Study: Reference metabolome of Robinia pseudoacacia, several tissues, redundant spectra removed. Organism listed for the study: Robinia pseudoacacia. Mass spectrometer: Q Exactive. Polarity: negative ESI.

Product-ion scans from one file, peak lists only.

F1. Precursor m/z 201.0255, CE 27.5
mz 59.014, height 100; mz 157.036, height 6; mz 201.025, height 17

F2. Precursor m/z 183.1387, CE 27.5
mz 183.139, height 100

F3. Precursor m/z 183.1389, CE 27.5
mz 70.041, height 1; mz 183.139, height 100

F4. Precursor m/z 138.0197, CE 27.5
mz 108.022, height 50; mz 109.025, height 2; mz 138.020, height 100

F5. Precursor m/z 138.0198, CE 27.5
mz 108.022, height 50; mz 138.020, height 100

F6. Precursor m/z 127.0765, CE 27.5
mz 52.894, height 5; mz 59.014, height 8; mz 127.077, height 100

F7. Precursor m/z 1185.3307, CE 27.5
mz 117.035, height 11; mz 119.050, height 9; mz 125.024, height 5; mz 145.029, height 39; mz 163.040, height 9; mz 227.035, height 6; mz 255.030, height 48; mz 283.025, height 32; mz 284.032, height 52; mz 298.048, height 13; mz 299.056, height 54; mz 329.066, height 7; mz 431.119, height 5; mz 433.113, height 15; mz 475.124, height 13; mz 515.155, height 7; mz 577.155, height 12; mz 607.167, height 100; mz 608.170, height 9

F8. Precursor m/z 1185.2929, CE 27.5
mz 268.037, height 77; mz 269.041, height 4; mz 283.061, height 100; mz 284.064, height 5; mz 767.203, height 62; mz 768.206, height 8

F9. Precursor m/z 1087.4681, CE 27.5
mz 78.959, height 12; mz 110.985, height 7; mz 185.022, height 5; mz 277.217, height 100; mz 445.236, height 32; mz 1087.468, height 35

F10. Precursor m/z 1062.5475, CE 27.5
mz 80.155, height 75; mz 104.037, height 68; mz 291.196, height 100; mz 366.468, height 82; mz 551.279, height 87

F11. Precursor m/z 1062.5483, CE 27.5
mz 225.244, height 36; mz 229.854, height 38; mz 243.958, height 37; mz 276.220, height 35; mz 291.196, height 100; mz 446.951, height 38; mz 624.536, height 40; mz 798.914, height 42; mz 889.135, height 36

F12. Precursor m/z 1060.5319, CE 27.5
mz 101.024, height 80; mz 289.180, height 100; mz 308.194, height 77; mz 397.134, height 94; mz 449.101, height 77; mz 549.928, height 69; mz 729.971, height 92; mz 840.468, height 100

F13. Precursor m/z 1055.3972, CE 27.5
mz 165.128, height 8; mz 183.139, height 77; mz 213.149, height 4; mz 227.129, height 8; mz 463.218, height 100; mz 464.222, height 4

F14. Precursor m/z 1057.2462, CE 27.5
mz 284.032, height 13; mz 285.040, height 100; mz 593.151, height 81; mz 594.154, height 5

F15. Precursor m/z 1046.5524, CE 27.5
mz 197.118, height 79; mz 229.772, height 52; mz 293.213, height 82; mz 294.214, height 64; mz 295.225, height 53; mz 307.827, height 48; mz 309.207, height 100; mz 310.211, height 51; mz 335.770, height 45; mz 398.137, height 44; mz 637.636, height 44; mz 942.579, height 48

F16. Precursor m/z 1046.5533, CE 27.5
mz 101.980, height 47; mz 192.013, height 43; mz 291.195, height 100; mz 293.212, height 67; mz 339.372, height 51; mz 597.034, height 52; mz 762.675, height 46

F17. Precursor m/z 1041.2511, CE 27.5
mz 227.035, height 10; mz 255.030, height 20; mz 284.032, height 68; mz 285.040, height 100; mz 447.093, height 63; mz 593.151, height 81; mz 594.154, height 5

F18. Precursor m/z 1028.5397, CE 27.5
mz 71.071, height 95; mz 77.001, height 49; mz 95.984, height 48; mz 261.823, height 48; mz 277.217, height 100; mz 306.916, height 47; mz 307.191, height 99; mz 329.874, height 50; mz 397.129, height 54; mz 436.292, height 54; mz 464.216, height 54

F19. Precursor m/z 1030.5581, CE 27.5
mz 101.024, height 17; mz 170.875, height 13; mz 190.819, height 13; mz 293.213, height 100; mz 294.215, height 95; mz 295.218, height 44; mz 397.132, height 18; mz 415.142, height 19; mz 507.739, height 14; mz 916.641, height 16

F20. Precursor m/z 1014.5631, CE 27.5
mz 91.028, height 45; mz 277.219, height 45; mz 293.212, height 100; mz 294.214, height 76; mz 334.907, height 47; mz 395.422, height 46; mz 399.134, height 59

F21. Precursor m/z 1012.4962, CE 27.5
mz 71.014, height 42; mz 139.084, height 33; mz 209.118, height 63; mz 224.137, height 30; mz 289.179, height 47; mz 290.183, height 60; mz 291.196, height 100; mz 310.211, height 43; mz 333.663, height 33; mz 1007.365, height 37

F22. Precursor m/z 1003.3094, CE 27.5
mz 148.053, height 100; mz 163.076, height 90; mz 268.037, height 22; mz 283.061, height 48
